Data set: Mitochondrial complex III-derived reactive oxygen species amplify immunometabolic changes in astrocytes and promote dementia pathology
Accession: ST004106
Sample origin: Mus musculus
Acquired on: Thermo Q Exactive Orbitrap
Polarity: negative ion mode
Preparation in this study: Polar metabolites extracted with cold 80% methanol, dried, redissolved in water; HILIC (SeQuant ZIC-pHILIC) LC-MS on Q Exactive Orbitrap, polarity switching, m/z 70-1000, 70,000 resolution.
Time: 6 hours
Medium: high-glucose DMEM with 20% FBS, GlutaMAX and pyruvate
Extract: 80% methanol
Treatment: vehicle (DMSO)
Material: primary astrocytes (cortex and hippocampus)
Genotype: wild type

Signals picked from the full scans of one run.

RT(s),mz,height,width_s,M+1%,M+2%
346,201.016,4.3e4,55,-,-
347,176.038,9.0e4,19,-,-
347,195.114,5.9e4,13,-,-
352,147.066,9.8e4,16,-,-
354,203.002,3.4e4,16,-,-
359,465.032,7.8e4,71,-,-
359,303.023,3.8e4,75,-,-
360,133.992,8.0e4,13,-,-
362,243.062,3.7e5,14,11,-
362,301.026,1.0e5,103,-,-
362,306.057,5.9e4,14,-,-
362,279.039,3.9e4,16,-,-
362,187.109,3.8e4,21,-,-
362,158.910,3.7e4,13,-,-
362,148.052,3.7e4,6,-,-
363,132.057,6.0e4,6,-,-
363,107.036,5.7e4,5,-,-
363,303.083,5.3e4,17,-,-
363,121.052,4.6e4,6,-,-
363,466.034,3.2e4,68,-,-
364,383.029,8.4e4,91,-,-
365,122.025,2.0e5,25,-,-
367,177.022,1.5e5,14,11,-
367,201.036,4.3e4,6,-,-
367,141.022,3.2e4,45,-,-
368,532.006,3.6e4,68,-,-
369,225.098,1.3e5,17,-,-
369,514.672,6.2e4,27,46,-
369,144.103,5.7e4,17,-,-
369,212.002,4.5e4,17,-,-
371,165.077,3.0e5,14,8,-
371,245.077,1.5e5,14,16,-
371,151.061,3.9e4,18,-,-
372,161.082,2.7e5,13,8,-
372,305.099,4.7e4,16,-,-
373,146.908,4.1e4,21,-,-
373,217.119,3.3e4,25,-,-
373,501.664,3.0e4,30,-,-
375,367.028,6.0e4,83,-,-
375,201.035,4.6e4,60,-,-
376,305.023,6.5e4,97,-,-
378,381.027,4.2e4,16,-,-
380,220.008,9.7e4,16,-,-
380,359.045,9.5e4,16,23,18
380,366.033,9.1e4,79,-,-
380,299.037,4.9e4,16,-,-
380,217.021,4.7e4,14,-,-
381,217.034,1.7e5,16,8,-
381,277.042,4.6e4,13,-,-
381,529.037,4.2e4,61,-,-
382,122.025,2.1e5,13,-,-
382,201.017,5.5e4,5,-,-
382,237.992,4.5e4,129,-,-
382,141.012,3.6e4,77,-,-
384,531.004,8.1e4,73,-,-
384,242.013,5.5e4,19,-,-
384,201.015,5.5e4,45,-,-
384,143.915,5.1e4,127,-,-
384,613.007,4.6e4,52,46,45
384,141.011,3.6e4,111,-,-
385,365.031,4.5e5,81,-,-
385,463.008,4.2e4,71,-,-
385,302.027,3.3e4,82,-,-
385,673.016,3.1e4,35,61,67
386,447.034,1.7e5,77,23,-
386,318.995,3.7e4,130,-,-
386,222.044,3.1e4,13,-,-
387,343.037,4.3e5,50,-,-
387,425.040,2.2e5,48,36,32
387,591.012,6.7e4,39,53,53
387,485.048,3.3e4,32,46,49
389,345.033,1.1e5,48,-,-
389,507.042,9.5e4,44,42,37
389,379.003,7.3e4,35,36,79
389,141.023,3.4e4,27,-,-
390,223.020,1.3e5,271,-,-
391,322.114,8.0e4,15,-,-
391,226.083,5.0e4,14,-,-
393,357.061,2.0e5,13,20,-
393,262.093,3.3e4,18,-,-
394,106.041,1.6e5,5,-,-
394,132.057,9.9e4,5,-,-
394,187.109,7.6e4,16,-,-
394,107.036,6.5e4,5,-,-
394,121.052,5.4e4,9,-,-
394,133.052,5.3e4,15,-,-
394,201.035,5.1e4,23,-,-
394,148.051,4.3e4,8,-,-
394,186.077,3.1e4,18,-,-
395,162.023,8.6e4,13,-,-
395,227.997,6.8e4,17,-,-
395,178.027,4.0e4,13,-,-
396,612.100,5.8e4,20,49,35
396,220.065,5.4e4,15,-,-
398,158.046,1.1e5,15,-,-
398,552.092,9.2e4,20,37,16
398,486.063,4.1e4,17,-,-
399,470.089,2.6e5,18,31,13
399,530.097,1.1e5,20,55,35
399,114.056,1.0e5,16,-,-
